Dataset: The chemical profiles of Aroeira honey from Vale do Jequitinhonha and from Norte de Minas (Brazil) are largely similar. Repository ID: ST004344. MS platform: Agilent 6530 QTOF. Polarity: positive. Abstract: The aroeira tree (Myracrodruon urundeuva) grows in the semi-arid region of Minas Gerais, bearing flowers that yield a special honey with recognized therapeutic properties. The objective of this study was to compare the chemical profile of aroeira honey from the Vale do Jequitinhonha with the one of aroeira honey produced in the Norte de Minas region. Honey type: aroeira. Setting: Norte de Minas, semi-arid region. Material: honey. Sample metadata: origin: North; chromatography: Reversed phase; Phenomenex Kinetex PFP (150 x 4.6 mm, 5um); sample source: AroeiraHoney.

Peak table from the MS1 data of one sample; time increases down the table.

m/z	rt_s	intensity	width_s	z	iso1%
503.305	627	1.4e3	5	-	-
321.096	627	1.4e3	6	-	-
235.026	627	1.2e3	5	-	-
497.194	627	1.1e3	6	-	-
353.114	627	1.1e3	6	-	-
183.091	628	3.5e3	9	-	-
315.158	628	2.1e3	7	-	-
249.109	628	1.8e3	7	-	-
209.117	628	1.7e3	4	-	-
351.168	628	1.6e3	7	-	-
264.101	628	1.3e3	3	-	-
441.297	628	1.2e3	27	-	-
241.038	628	1.0e3	4	-	-
167.066	628	1.0e3	5	-	-
195.032	628	2.7e3	7	-	-
123.098	628	2.6e3	15	-	-
373.147	628	1.8e3	6	-	-
229.015	628	1.8e3	7	-	-
293.097	628	1.6e3	6	-	-
312.166	629	2.4e3	5	-	-
371.156	629	2.1e3	7	-	-
387.129	629	1.6e3	2	-	-
124.991	629	1.6e3	7	-	-
365.099	629	1.6e3	4	-	-
315.152	629	1.5e3	6	-	-
353.149	629	1.3e3	4	-	-
407.225	629	1.2e3	5	-	-
273.106	629	1.1e3	4	-	-
139.005	629	1.1e3	11	-	-
137.964	629	1.1e3	31	-	-
225.108	629	1.1e3	12	-	-
291.114	629	1.1e3	6	-	-
385.149	629	1.0e3	7	-	-
263.127	629	2.6e3	4	-	-
200.059	629	2.4e3	10	-	-
287.111	629	1.6e3	16	-	-
328.142	629	1.5e3	6	-	-
343.173	629	1.3e3	7	-	-
116.930	630	1.3e3	19	-	-
285.126	630	1.1e3	4	-	-
306.181	630	1.1e3	3	-	-
138.090	630	2.2e3	7	-	-
211.005	630	1.7e3	7	-	-
179.060	630	1.5e3	7	-	-
184.094	630	1.3e3	5	-	-
385.142	630	1.2e3	4	-	-
377.117	630	1.0e3	6	-	-
393.107	631	1.5e3	5	-	-
539.264	631	1.4e3	3	-	-
387.162	631	1.2e3	7	-	-
139.075	631	1.2e3	17	-	-
167.060	631	1.2e3	6	-	-
374.195	631	2.1e3	5	-	-
353.301	631	1.3e3	64	-	-
137.096	631	1.2e3	4	-	-
377.215	632	1.0e3	9	-	-
144.102	632	1.0e3	18	-	-
209.154	632	3.2e3	4	-	-
388.130	632	1.5e3	13	-	-
170.997	632	1.2e3	13	-	-
210.115	632	1.2e3	4	-	-
215.128	632	1.0e3	4	-	-
197.049	633	2.8e3	5	-	-
249.146	633	1.9e3	3	-	-
151.112	633	1.3e3	8	-	-
355.129	633	2.7e3	5	1	28
113.963	634	2.0e3	65	-	-
241.140	634	1.6e3	4	-	-
131.085	634	1.4e3	13	-	-
199.064	634	2.6e3	6	-	-
167.035	634	1.8e3	16	-	-
311.103	634	1.6e3	5	-	-
162.112	634	1.0e3	6	-	-
126.947	634	9.9e2	6	-	-
317.114	635	1.4e3	9	-	-
303.177	635	1.4e3	16	-	-
323.137	635	2.1e3	4	-	-
217.106	636	1.9e3	9	-	-
285.124	636	1.3e3	17	-	-
365.105	636	1.2e3	5	-	-
477.200	636	2.8e3	4	1	32
111.044	636	1.7e3	9	-	-
281.093	636	1.6e3	5	-	-
109.077	636	1.3e3	4	-	-
111.079	636	1.1e3	12	-	-
133.065	637	1.5e3	7	-	-
155.070	637	1.4e3	6	-	-
215.128	637	1.0e3	8	-	-
165.054	638	2.9e3	7	-	-
414.271	638	1.7e3	6	-	-
293.126	638	1.2e3	5	-	-
309.121	638	1.2e3	5	-	-
167.105	638	9.9e2	12	-	-
339.134	638	4.6e3	5	-	-
173.080	638	2.9e3	6	-	-
133.100	638	1.9e3	12	-	-
110.069	638	1.4e3	28	-	-
302.992	638	1.1e3	4	-	-
256.964	638	1.0e3	5	-	-
251.124	639	4.6e3	6	1	20
355.102	639	4.1e3	3	1	32
235.044	639	2.9e3	3	-	-
179.142	639	2.6e3	43	-	-
189.050	639	1.8e3	5	-	-
177.021	639	1.8e3	4	-	-
313.098	639	1.1e3	5	-	-
158.189	639	1.0e3	7	-	-
167.068	640	2.4e3	5	-	-
371.126	640	2.4e3	4	-	-
340.165	640	2.3e3	4	-	-
146.060	640	1.7e3	11	-	-
460.274	640	1.6e3	2	-	-
280.096	640	1.5e3	4	-	-
407.056	640	1.1e3	2	-	-
350.097	640	1.1e3	6	-	-
223.064	640	1.0e3	7	-	-
365.110	640	1.2e3	8	-	-
441.798	640	1.1e3	7	-	-
225.016	640	1.1e3	5	-	-
127.038	640	1.1e3	10	-	-
401.111	640	1.1e3	11	-	-
271.090	640	1.1e3	5	-	-
126.968	640	1.1e3	9	-	-
517.224	641	2.2e3	5	-	-
265.022	641	1.6e3	10	-	-
327.142	641	1.2e3	6	-	-
110.067	641	1.1e3	8	-	-
111.090	641	1.5e3	15	-	-
151.111	641	1.3e3	9	-	-
214.058	641	1.1e3	4	-	-
345.154	642	1.9e3	3	-	-
943.989	642	1.1e3	9	-	-
167.062	642	1.5e3	4	-	-
271.084	642	1.3e3	6	-	-
348.121	642	1.1e3	10	-	-
141.958	642	1.1e3	14	-	-
414.268	643	2.2e3	22	-	-
137.094	643	1.4e3	6	-	-
163.038	643	1.2e3	17	-	-
379.095	643	1.1e3	6	-	-
263.118	643	1.1e3	2	-	-
382.150	643	9.9e2	4	-	-
455.179	643	3.3e3	5	1	27
383.123	643	1.6e3	5	-	-
547.197	643	1.1e3	11	-	-
281.033	644	4.2e3	5	-	-
219.060	644	3.1e3	5	1	20
267.114	644	2.9e3	14	-	-
135.043	644	2.8e3	10	-	-
421.154	644	1.9e3	4	-	-
213.045	644	1.5e3	6	-	-
119.049	644	1.4e3	3	-	-
286.976	644	1.4e3	5	-	-
245.078	644	1.2e3	12	-	-
239.047	644	1.1e3	4	-	-
547.329	644	1.1e3	4	-	-
401.173	644	1.0e3	5	-	-
266.056	644	9.8e2	5	-	-
151.075	644	4.2e3	4	1	20
207.032	644	4.0e3	5	-	-
369.147	644	3.1e3	5	1	27
179.068	644	3.0e3	4	-	-
265.053	644	3.0e3	5	-	-
453.083	644	2.3e3	3	-	-
134.070	644	2.2e3	4	-	-
123.080	644	2.1e3	10	-	-
263.088	644	1.6e3	6	-	-
324.135	644	1.5e3	6	-	-
564.358	644	1.4e3	4	-	-
103.054	644	1.3e3	6	-	-
251.002	644	1.3e3	3	-	-
114.094	644	1.3e3	3	-	-
108.056	644	1.2e3	6	-	-
627.175	644	1.1e3	2	-	-
174.089	644	1.0e3	7	-	-
120.053	644	1.0e3	4	-	-
161.058	645	2.5e3	8	-	-
220.095	645	2.2e3	4	-	-
135.080	645	2.1e3	4	-	-
109.011	645	2.0e3	3	-	-
333.005	645	1.5e3	4	-	-
107.048	645	1.2e3	12	-	-
407.098	645	1.0e3	3	-	-
239.051	645	1.0e3	4	-	-
105.069	645	3.9e3	12	-	-
329.171	645	2.0e3	14	-	-
221.043	645	9.9e2	5	-	-
244.940	646	1.9e3	75	-	-
120.080	646	1.9e3	17	-	-
257.019	646	1.1e3	4	-	-
189.065	646	2.0e3	4	-	-
339.136	646	1.2e3	3	-	-
399.149	646	1.1e3	3	-	-
349.183	646	1.0e3	28	-	-
285.125	647	1.9e3	4	-	-
223.092	647	1.5e3	11	-	-
214.017	647	1.2e3	3	-	-
118.065	647	4.4e3	4	-	-
158.059	647	4.0e3	4	-	-
176.070	647	2.4e3	5	-	-
363.133	647	2.4e3	5	-	-
280.099	647	1.7e3	5	-	-
198.052	647	1.4e3	5	-	-
371.124	648	2.1e3	3	-	-
366.144	648	1.0e3	6	-	-
265.102	648	1.6e3	22	-	-
204.978	648	1.0e3	12	-	-
150.126	649	1.1e3	17	-	-
137.095	649	1.7e3	32	-	-
265.024	649	1.5e3	7	-	-
162.112	649	1.1e3	15	-	-
150.091	650	3.5e3	5	-	-
175.113	650	1.0e3	5	-	-
145.074	650	2.9e3	7	-	-
367.063	650	2.0e3	7	-	-
261.122	650	2.0e3	17	-	-
380.232	650	1.7e3	5	-	-
206.125	650	1.2e3	4	-	-
267.111	651	3.4e3	15	-	-
111.081	651	4.6e3	4	-	-
177.125	651	2.3e3	5	-	-
271.114	651	1.9e3	12	-	-
187.110	651	1.8e3	4	-	-
139.074	651	1.8e3	6	-	-
146.060	651	1.6e3	13	-	-
195.136	651	1.4e3	6	-	-
277.101	651	1.3e3	10	-	-
121.098	651	1.2e3	9	-	-
515.153	651	1.1e3	4	-	-
369.060	651	1.1e3	18	-	-
118.917	652	2.7e3	41	-	-
307.082	652	2.1e3	4	-	-
181.122	652	1.6e3	5	-	-
400.217	652	1.1e3	5	-	-
135.116	652	2.6e3	4	-	-
149.058	652	2.2e3	17	-	-
163.112	652	2.1e3	5	-	-
119.085	652	1.6e3	14	-	-
109.064	652	1.4e3	4	-	-
441.804	652	1.2e3	11	-	-
308.089	652	1.1e3	7	-	-
151.110	652	1.1e3	8	-	-
317.115	652	9.7e2	4	-	-
335.101	653	2.6e3	47	-	-
126.967	653	1.9e3	3	-	-
385.195	653	1.0e3	6	-	-
138.098	653	1.0e3	4	-	-
333.157	653	2.7e3	4	-	-
278.080	653	1.4e3	5	-	-
116.930	653	1.2e3	14	-	-
216.123	653	1.0e3	8	-	-
145.076	654	1.6e3	5	-	-
285.127	654	1.5e3	3	-	-
268.062	654	1.1e3	20	-	-
268.118	654	1.1e3	6	-	-
339.139	654	9.9e2	9	-	-
345.151	654	2.2e3	8	-	-
427.099	655	2.5e3	17	-	-
257.069	655	1.9e3	4	-	-
241.141	655	1.2e3	5	-	-
409.087	655	1.2e3	19	-	-
229.133	655	1.1e3	2	-	-
439.184	655	2.9e3	5	-	-
110.008	655	2.9e3	119	-	-
175.005	655	2.5e3	4	-	-
440.190	655	1.4e3	3	-	-
449.787	655	1.3e3	7	-	-
126.947	655	1.2e3	19	-	-
269.066	655	1.0e3	4	-	-
348.119	655	9.8e2	6	-	-
325.213	655	9.8e2	6	-	-
253.103	656	2.2e3	4	-	-
195.099	656	1.4e3	7	-	-
241.136	656	1.0e3	7	-	-
233.134	656	1.1e3	5	-	-
331.107	656	1.1e3	6	-	-
347.203	657	3.2e3	18	-	-
265.022	657	1.6e3	26	-	-
167.105	657	1.6e3	7	-	-
363.165	657	1.5e3	13	-	-
241.104	657	1.5e3	4	-	-
504.300	657	1.4e3	4	-	-
201.121	657	1.3e3	11	-	-
348.083	657	1.2e3	11	-	-
357.185	657	1.2e3	7	-	-
318.166	657	2.6e3	4	-	-
372.168	657	1.2e3	9	-	-
315.156	658	2.3e3	12	-	-
159.082	658	1.5e3	16	-	-
613.339	658	4.5e3	4	1	34
318.163	658	2.4e3	6	-	-
282.110	658	2.2e3	5	-	-
369.148	658	1.8e3	4	-	-
109.027	658	1.5e3	12	-	-
284.124	658	1.5e3	5	-	-
399.144	658	1.4e3	13	-	-
283.113	658	1.4e3	4	-	-
205.084	658	1.3e3	5	-	-
608.382	658	1.2e3	4	-	-
170.995	658	1.2e3	25	-	-
363.111	658	1.2e3	8	-	-
326.145	658	1.1e3	5	-	-
162.109	658	1.0e3	5	-	-
365.101	659	1.9e3	5	-	-
175.112	659	1.4e3	3	-	-
193.049	659	1.4e3	5	-	-
279.158	659	1.2e3	8	-	-
239.127	659	1.2e3	13	-	-
163.074	659	1.2e3	7	-	-
350.108	659	1.0e3	10	-	-
233.116	659	1.9e3	4	-	-
293.128	659	1.7e3	8	-	-
109.069	659	1.6e3	5	-	-
360.111	659	1.5e3	4	-	-
268.065	659	1.3e3	5	-	-
360.177	659	1.3e3	8	-	-
377.042	659	1.1e3	4	-	-
371.035	659	1.1e3	4	-	-
325.102	660	4.2e3	4	-	-
245.115	660	2.7e3	4	-	-
297.239	660	2.1e3	9	-	-
376.083	660	2.0e3	5	-	-
256.107	660	1.6e3	5	-	-
203.106	660	1.5e3	5	-	-
344.137	660	1.5e3	5	-	-
317.119	660	1.4e3	4	-	-
271.112	660	1.3e3	4	-	-
227.108	660	1.3e3	5	-	-
304.172	660	1.0e3	3	-	-
261.125	660	9.9e2	5	-	-
285.121	660	1.2e3	7	-	-
147.080	660	1.1e3	5	-	-
187.084	661	2.0e3	8	-	-
373.181	661	1.9e3	9	-	-
241.067	661	1.4e3	5	-	-
453.345	661	1.2e3	2	-	-
363.116	661	1.0e3	3	-	-
250.082	661	1.0e3	5	-	-
239.087	661	1.5e3	9	-	-
475.323	661	1.3e3	4	-	-
121.100	661	1.1e3	8	-	-
321.130	662	3.1e3	5	-	-
163.113	662	1.1e3	11	-	-
189.125	662	1.0e3	7	-	-
213.042	662	1.0e3	10	-	-
393.295	662	1.7e3	8	1	33
207.138	662	1.5e3	3	-	-
147.116	662	1.3e3	5	-	-
199.085	662	1.2e3	3	-	-
149.092	662	1.1e3	4	-	-
247.129	663	3.9e3	5	-	-
188.070	663	1.5e3	6	-	-
189.128	663	1.2e3	4	-	-
281.134	663	1.4e3	8	-	-
353.299	663	1.2e3	21	-	-
299.105	663	1.1e3	12	-	-
122.126	663	1.0e3	8	-	-
151.109	664	1.7e3	6	-	-
408.154	664	1.2e3	4	-	-
261.049	664	9.9e2	5	-	-
111.089	664	1.2e3	14	-	-
128.142	664	1.0e3	28	-	-
227.118	665	2.6e3	4	-	-
344.147	665	2.5e3	4	-	-
441.800	665	1.6e3	28	-	-
179.071	665	1.2e3	6	-	-
111.092	665	1.2e3	4	-	-
397.138	665	4.6e3	5	1	28
116.929	665	1.7e3	5	-	-
307.062	665	1.7e3	4	-	-
141.957	665	1.3e3	23	-	-
150.126	665	1.2e3	9	-	-
291.112	665	1.1e3	9	-	-
207.097	665	1.0e3	5	-	-
274.173	666	1.7e3	6	-	-
325.113	666	1.2e3	9	-	-
307.109	666	1.2e3	8	-	-
365.109	666	3.6e3	6	-	-
345.152	666	3.1e3	6	-	-
348.122	666	1.8e3	4	-	-
287.146	666	1.8e3	11	-	-
387.095	667	3.2e3	4	-	-
228.063	667	2.2e3	4	-	-
351.132	667	1.7e3	5	-	-
221.089	667	2.1e3	3	-	-
327.140	667	1.5e3	5	-	-
347.166	667	1.3e3	6	-	-
162.111	667	1.0e3	4	-	-
203.080	668	1.9e3	6	-	-
217.048	668	1.5e3	10	-	-
391.130	668	1.4e3	4	-	-
303.145	668	1.2e3	5	-	-
297.243	668	1.1e3	3	-	-
152.983	668	1.1e3	8	-	-
110.071	668	1.1e3	5	-	-
216.979	668	1.1e3	15	-	-
285.129	669	2.8e3	6	1	32
247.085	669	2.3e3	3	-	-
201.079	669	1.9e3	6	-	-
317.119	669	1.1e3	7	-	-
